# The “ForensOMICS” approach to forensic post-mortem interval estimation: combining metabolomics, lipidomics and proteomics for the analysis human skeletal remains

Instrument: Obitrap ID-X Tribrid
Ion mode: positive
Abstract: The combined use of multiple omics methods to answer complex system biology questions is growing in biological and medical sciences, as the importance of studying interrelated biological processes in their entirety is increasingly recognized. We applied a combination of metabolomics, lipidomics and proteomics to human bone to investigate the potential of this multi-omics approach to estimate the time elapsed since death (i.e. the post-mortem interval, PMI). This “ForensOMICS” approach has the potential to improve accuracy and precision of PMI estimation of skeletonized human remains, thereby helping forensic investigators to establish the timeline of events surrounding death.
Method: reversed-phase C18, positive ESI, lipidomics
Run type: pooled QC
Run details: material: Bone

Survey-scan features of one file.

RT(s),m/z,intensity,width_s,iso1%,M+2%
712,607.0947,2.0e6,24,-,-
712,593.0882,1.4e6,21,-,-
712,598.0855,1.3e6,10,-,-
712,622.4396,1.3e6,14,-,-
712,651.1211,1.2e6,36,87,-
712,519.7114,1.2e6,6,-,-
712,976.8311,1.2e6,3,56,42
712,469.3611,1.1e6,15,-,-
712,523.0012,9.9e5,6,-,-
712,508.6602,9.0e5,9,-,-
712,539.7184,7.2e5,12,-,-
712,749.5393,6.4e5,8,-,-
712,534.7211,5.7e5,12,-,-
712,622.7732,5.3e5,14,-,-
712,932.6390,5.0e5,11,-,-
712,567.0271,1.0e6,17,-,-
712,642.1120,6.2e5,6,63,-
713,578.7472,5.2e5,13,-,-
713,505.8915,2.0e6,27,-,-
713,583.0756,1.4e6,15,-,-
713,637.1147,1.1e6,5,-,-
713,479.3098,5.4e5,7,-,-
715,841.6669,7.0e5,7,-,-
716,773.6617,8.1e5,5,46,-
716,836.7672,5.6e5,4,-,-
717,801.6842,9.4e5,5,-,-
717,656.7871,6.4e5,13,-,-
717,521.4562,6.4e5,6,-,-
717,827.7000,1.8e6,7,20,-
717,798.7391,5.7e5,4,-,-
718,932.1363,9.1e5,13,-,-
718,989.6764,7.7e5,11,-,-
718,948.8563,7.0e5,8,63,-
718,968.6660,5.8e5,17,-,-
718,894.8114,5.6e5,5,-,-
718,842.6698,5.4e5,6,-,-
718,920.6878,2.3e6,19,77,-
718,993.7476,2.3e6,10,-,-
718,964.7131,2.2e6,18,58,24
718,1008.7392,2.1e6,20,60,-
718,1184.8439,1.9e6,7,71,-
718,923.6373,1.9e6,7,-,-
718,920.8265,1.9e6,7,73,24
718,1140.8174,1.8e6,10,-,-
718,753.4712,1.8e6,15,33,-
718,862.7830,1.7e6,6,42,-
718,775.4841,1.6e6,13,91,-
718,1097.7952,1.6e6,5,-,-
718,888.7985,1.6e6,6,-,-
718,844.5859,1.6e6,7,-,-
718,909.6214,1.6e6,5,-,-
718,837.0905,1.4e6,6,-,-
718,815.0771,1.4e6,10,-,-
718,797.9987,1.4e6,4,-,-
718,945.6504,1.3e6,32,-,-
718,866.5984,1.0e6,18,-,-
718,863.5365,9.4e5,12,-,-
718,833.6380,9.1e5,15,-,-
718,801.0630,7.9e5,5,-,-
718,582.0367,7.9e5,4,-,-
718,547.4718,7.4e5,5,-,-
718,575.5032,7.2e5,9,-,-
718,716.5153,6.3e5,4,72,-
718,885.5497,5.9e5,7,-,-
719,865.5950,1.8e6,5,115,-
719,887.6083,1.4e6,5,99,-
719,867.6823,1.2e6,3,-,-
719,527.4348,1.1e6,12,-,-
719,819.5101,1.0e6,12,-,-
719,628.4992,7.2e5,23,-,-
719,705.5139,5.3e5,5,-,-
719,645.4958,5.1e5,3,-,-
719,554.3938,7.3e5,3,-,-
719,549.4874,7.0e5,6,-,-
719,672.5252,5.2e5,24,-,-
719,658.4756,5.1e5,9,-,-
720,800.5599,2.2e6,11,-,-
720,1037.7736,1.9e6,28,40,-
720,1096.7914,1.8e6,19,-,-
720,817.6439,1.4e6,5,-,-
720,753.9728,1.3e6,9,48,-
720,881.1144,1.1e6,5,-,-
720,968.1647,1.0e6,5,-,-
720,789.6120,8.5e5,17,-,-
720,931.6346,8.2e5,15,-,-
720,564.3586,8.1e5,18,-,-
720,776.4878,7.4e5,3,-,-
720,845.0875,6.7e5,6,-,-
720,776.5732,6.4e5,15,-,-
720,1098.7969,6.1e5,12,-,-
720,628.4634,5.4e5,30,-,-
720,745.5861,5.4e5,4,-,-
720,1169.8517,2.0e6,12,-,-
720,1141.8206,1.3e6,7,51,-
720,841.5226,1.3e6,9,-,-
720,820.0116,1.2e6,9,-,-
720,731.9598,1.1e6,8,49,-
720,757.0355,9.8e5,9,-,-
720,990.1785,9.6e5,10,-,-
720,946.6535,7.1e5,10,-,-
720,798.4996,6.4e5,5,-,-
720,910.6244,5.4e5,7,-,-
721,924.1384,1.8e6,11,63,-
721,710.4475,6.5e5,8,-,-
721,1186.8507,6.2e5,9,-,-
721,953.6463,5.4e5,5,-,-
722,945.7110,1.3e6,7,63,-
722,859.1023,8.6e5,8,-,-
722,994.7505,6.1e5,32,-,-
723,797.4969,1.4e6,8,-,-
723,735.0224,1.0e6,14,-,-
723,866.5234,8.2e5,4,-,-
723,688.4362,7.5e5,5,-,-
723,525.0428,6.2e5,3,-,-
723,910.7854,6.2e5,6,-,-
723,747.5675,5.9e5,10,-,-
723,902.6269,1.4e6,9,-,-
723,940.8286,1.0e6,9,-,-
723,886.0498,7.1e5,6,-,-
724,929.8268,1.7e6,9,21,-
724,1170.8553,7.9e5,11,-,-
724,793.5640,6.0e5,6,-,-
724,950.7244,6.0e5,40,-,-
724,672.4891,5.3e5,9,-,-
724,539.7180,5.3e5,6,-,-
725,689.5237,5.0e5,3,-,-
725,941.8343,8.8e5,8,-,-
726,948.8005,1.4e6,8,82,-
726,668.9838,1.1e6,10,-,-
726,594.9463,8.7e5,23,-,-
726,971.7271,7.5e5,4,69,-
726,493.9850,6.7e5,8,-,-
726,656.4531,5.2e5,15,-,-
726,727.5263,5.0e5,17,-,-
726,640.7390,5.0e5,11,-,-
727,919.7064,1.1e6,15,-,-
727,642.1123,8.5e5,3,-,-
728,896.7685,1.4e6,6,-,-
728,893.6945,8.8e5,15,75,-
728,613.0944,5.6e5,3,-,-
728,611.3871,5.2e5,14,-,-
728,552.6863,8.6e5,6,-,-
728,637.1149,7.4e5,4,-,-
729,508.6602,5.6e5,20,-,-
729,695.1469,5.0e5,9,-,-
729,578.7473,5.0e5,9,-,-
730,533.7180,2.0e6,7,80,-
730,954.1500,5.0e5,7,-,-
730,782.7224,1.4e6,5,63,-
730,519.3769,1.2e6,16,56,-
731,813.6931,1.7e6,5,45,-
731,627.4364,8.5e5,4,-,-
731,554.3929,8.0e5,12,-,-
731,596.3780,7.5e5,10,-,-
731,514.3907,6.4e5,22,-,-
731,572.9329,5.4e5,5,-,-
732,478.9753,5.7e5,24,-,-
732,524.3744,1.4e6,13,-,-
732,539.7183,9.1e5,5,-,-
732,651.7899,6.5e5,17,-,-
733,666.1311,7.5e5,18,-,-
734,636.7801,1.4e6,15,-,-
734,491.8760,1.3e6,13,-,-
734,622.4393,1.3e6,9,-,-
734,612.7608,1.0e6,9,-,-
734,552.3518,8.4e5,12,-,-
734,504.7020,7.4e5,9,-,-
734,881.6978,6.4e5,4,-,-
734,708.5112,6.3e5,8,-,-
734,598.4195,6.0e5,18,-,-
734,495.0239,5.6e5,6,-,-
734,510.3671,5.3e5,6,-,-
734,625.7283,5.1e5,16,92,-
734,452.3586,5.0e5,9,-,-
736,469.8626,6.0e5,7,-,-
736,563.4027,2.0e6,20,-,-
736,602.4423,1.9e6,20,-,-
736,491.3744,1.8e6,18,-,-
736,660.9859,1.8e6,12,-,-
736,483.3766,1.8e6,22,73,-
736,505.8914,1.7e6,19,-,-
736,978.8466,1.6e6,7,56,42
736,616.9593,1.4e6,15,-,-
736,554.0590,1.4e6,3,-,-
736,549.0621,1.2e6,9,-,-
736,665.7966,1.1e6,3,-,-
736,524.7085,1.1e6,10,-,-
736,581.7023,1.0e6,3,-,-
736,538.0108,8.8e5,5,-,-
736,680.8061,8.5e5,15,-,-
736,509.6990,8.4e5,2,112,-
736,627.1016,7.9e5,6,-,-
736,955.7708,7.4e5,9,67,-
736,599.8814,6.4e5,18,-,-
736,550.9202,5.7e5,11,-,-
736,469.3930,5.4e5,3,-,-
736,709.5154,5.3e5,5,-,-
736,464.2997,5.0e5,5,-,-
737,592.4194,2.0e6,12,-,-
737,621.7701,1.7e6,10,-,-
737,912.7999,1.5e6,8,82,-
737,583.4098,1.1e6,8,64,-
737,596.7124,6.5e5,19,-,-
737,705.5129,6.0e5,11,-,-
738,578.4128,1.0e6,17,-,-
738,523.0012,9.2e5,24,-,-
738,525.0429,5.3e5,14,-,-
738,622.7733,5.9e5,11,-,-
739,904.7435,2.1e6,6,-,-
740,641.7769,6.1e5,16,-,-
741,569.0688,9.3e5,3,-,-
741,553.0207,5.7e5,15,-,-
741,548.7277,2.0e6,16,-,-
741,651.1207,9.6e5,6,-,-
742,846.7536,2.2e6,3,-,-
742,504.3675,7.3e5,9,-,-
743,869.6975,6.0e5,6,81,-
744,1012.1905,5.9e5,4,-,-
744,627.7708,5.5e5,5,-,-
744,890.8136,1.4e6,6,44,-
744,903.1271,6.7e5,6,-,-
746,797.4979,1.4e6,10,-,-
746,841.8362,1.3e6,3,-,-
746,855.7883,1.1e6,4,-,-
746,549.4876,1.1e6,6,58,-
746,576.5064,8.6e5,8,-,-
747,775.4835,1.7e6,10,-,-
747,923.6364,1.7e6,11,-,-
747,1141.8207,1.3e6,11,-,-
747,968.1647,1.3e6,10,-,-
747,819.5116,1.2e6,4,-,-
747,709.9470,1.2e6,13,89,-
747,1185.8468,1.1e6,11,-,-
747,859.1047,1.1e6,8,-,-
747,688.4346,8.4e5,8,-,-
747,842.0246,8.2e5,10,-,-
747,1038.7794,8.1e5,12,-,-
747,909.6235,7.1e5,8,-,-
747,842.8265,7.0e5,2,-,-
747,513.4185,7.0e5,5,-,-
747,845.0876,6.1e5,7,-,-
747,703.5390,5.5e5,6,-,-
747,867.5321,2.3e6,6,-,-
747,882.1279,2.0e6,7,-,-
747,868.5221,1.3e6,6,-,-
747,883.1450,1.2e6,4,-,-
747,894.2154,9.1e5,4,-,-
748,603.5343,8.5e5,9,-,-
748,874.4812,8.2e5,4,-,-
748,882.7509,7.0e5,12,-,-
748,575.5035,1.7e6,8,-,-
748,601.5189,1.5e6,6,58,-
748,895.7124,9.5e5,15,-,-
748,611.0539,8.0e5,7,-,-
749,947.7270,1.4e6,9,-,-
749,612.5033,5.9e5,3,-,-
749,954.1497,5.8e5,3,-,-
749,577.5187,1.0e6,6,-,-
750,1081.8001,2.1e6,4,-,-
750,880.6145,1.9e6,4,-,-
750,967.6646,1.5e6,4,-,-
750,908.4752,1.2e6,6,64,-
750,893.2236,1.2e6,7,-,-
750,973.7447,1.0e6,7,-,-
750,990.1758,1.0e6,5,-,-
750,915.8134,9.6e5,5,-,-
750,1098.7937,6.5e5,4,-,-
750,689.5233,6.2e5,8,-,-
750,1125.8265,2.0e6,10,-,-
750,874.7035,2.0e6,4,-,-
750,1184.8430,1.8e6,10,-,-
750,887.6089,1.5e6,9,-,-
750,951.8153,9.0e5,8,-,-
750,909.6220,8.6e5,3,151,-
750,841.5224,8.5e5,14,-,-
750,582.0370,6.1e5,3,-,-
750,789.6110,5.0e5,2,-,-
751,1169.8514,1.9e6,16,-,-
751,945.6512,1.2e6,12,67,-
751,1012.1910,6.4e5,4,-,-
751,823.0754,6.2e5,16,-,-
751,442.3377,5.3e5,38,-,-
751,908.7655,5.2e5,6,-,-
751,864.0381,9.7e5,6,-,-
751,845.0872,6.9e5,5,-,-
752,905.8244,1.9e6,12,-,-
752,504.7019,6.2e5,8,-,-
752,922.7322,6.0e5,9,-,-
752,581.7020,9.0e5,4,-,-
754,921.7305,1.0e6,5,-,-
754,956.8572,1.0e6,13,-,-
754,943.8504,8.7e5,10,-,-
754,524.7086,9.9e5,22,-,-
754,469.3611,8.8e5,19,-,-
755,636.7801,1.6e6,18,-,-
755,568.4004,1.5e6,6,-,-
755,950.8151,1.0e6,5,-,-
755,508.6603,9.6e5,2,-,-
755,594.9466,8.7e5,13,-,-
755,596.3779,7.0e5,24,76,-
755,538.3457,5.4e5,9,-,-
755,621.7701,1.8e6,16,22,-
755,534.0523,1.5e6,18,-,-
755,710.4481,6.3e5,9,-,-
755,602.9440,5.9e5,20,-,-
755,804.7431,5.4e5,5,-,-
756,550.4189,1.4e6,20,-,-
756,536.4033,8.2e5,16,-,-
756,627.1015,6.8e5,17,-,-
756,583.7441,5.5e5,5,-,-
757,622.4393,9.0e5,16,-,-
757,637.1141,7.2e5,15,-,-
758,524.3742,1.3e6,18,-,-
758,597.7511,8.6e5,24,-,-
758,582.0369,8.3e5,4,53,-
758,749.5391,6.9e5,6,-,-
758,856.7741,6.5e5,8,55,-
758,872.7665,5.3e5,4,-,-
758,577.7437,1.9e6,20,-,-
759,538.0108,9.3e5,12,-,-
759,504.3675,8.9e5,11,-,-
759,493.9852,7.5e5,14,-,-
759,883.7134,6.5e5,7,73,-
760,483.3768,1.7e6,19,-,-
760,931.7708,1.4e6,8,70,-
760,593.0880,1.4e6,19,-,-
760,509.6989,1.1e6,7,81,-
760,523.3357,7.8e5,21,-,-
760,666.4661,7.0e5,23,-,-
760,810.7537,2.2e6,6,50,19
760,519.0426,1.3e6,19,89,-
760,563.7373,1.0e6,21,-,-
760,665.7963,9.4e5,14,-,-
760,495.0236,5.3e5,13,-,-
761,491.8760,9.3e5,18,-,-
761,780.7434,8.0e5,6,74,-
761,552.6862,6.3e5,20,-,-
761,683.9716,5.6e5,9,-,-
761,860.7682,6.1e5,5,64,-
761,732.4617,6.0e5,14,-,-
761,469.8628,5.3e5,20,-,-
762,919.7713,7.5e5,7,83,-
762,776.5725,5.1e5,17,-,-
763,942.8465,1.7e6,6,67,32
763,607.0947,1.4e6,19,-,-
763,832.7743,1.1e6,7,53,-
763,980.8615,1.0e6,10,88,-
763,651.4553,1.0e6,11,-,-
763,806.7589,1.0e6,7,59,-
763,612.4265,8.6e5,15,89,-
763,624.9568,7.5e5,20,-,-
763,567.0269,7.5e5,20,-,-
763,909.7288,7.0e5,8,62,-
763,957.7864,6.2e5,9,66,-
763,553.0205,5.7e5,17,-,-
763,611.3876,5.7e5,13,-,-
763,708.5113,5.5e5,10,53,-
763,858.7888,5.4e5,8,-,-
763,834.7884,5.1e5,6,-,-
763,568.7344,9.9e5,18,-,-
763,508.3256,9.2e5,11,-,-
763,641.7766,5.6e5,7,-,-
764,563.0685,2.0e6,21,98,-
764,533.7179,1.9e6,20,23,-
764,539.3840,1.1e6,19,-,-
765,554.0590,1.1e6,19,-,-
765,483.8785,9.3e5,9,-,-
765,535.9017,2.0e6,23,-,-
765,548.3931,1.9e6,20,-,-
765,493.6506,1.0e6,3,-,-
765,537.6765,8.7e5,19,-,-
765,567.3615,8.1e5,19,-,-
765,569.0686,7.4e5,19,-,-
765,506.3929,6.7e5,10,-,-
765,525.0429,5.9e5,18,-,-
766,583.4098,1.0e6,17,61,-
766,671.4625,5.2e5,6,-,-
766,622.1046,1.4e6,19,-,-
766,578.4131,1.2e6,24,53,-
766,875.7463,1.1e6,4,49,-
766,519.7112,7.7e5,5,-,-
766,651.7895,7.4e5,11,-,-
766,572.9333,5.7e5,18,-,-
767,548.7276,1.8e6,20,-,-
767,553.7249,1.3e6,20,-,-
767,554.3933,9.5e5,6,-,-
767,680.8062,7.0e5,6,-,-
767,539.7181,6.1e5,11,-,-
767,931.7704,1.6e6,5,-,-
769,478.9752,6.5e5,20,-,-
769,642.1119,5.3e5,4,-,-
770,592.4192,1.6e6,21,-,-
771,886.0482,9.3e5,8,-,-
771,771.5528,8.4e5,4,-,-
771,793.5643,6.1e5,8,-,-
771,666.4241,5.5e5,3,-,-
772,663.4541,6.8e5,50,-,-
772,898.7308,6.8e5,12,-,-
772,1096.7916,2.2e6,11,-,-
772,753.9720,1.4e6,4,-,-
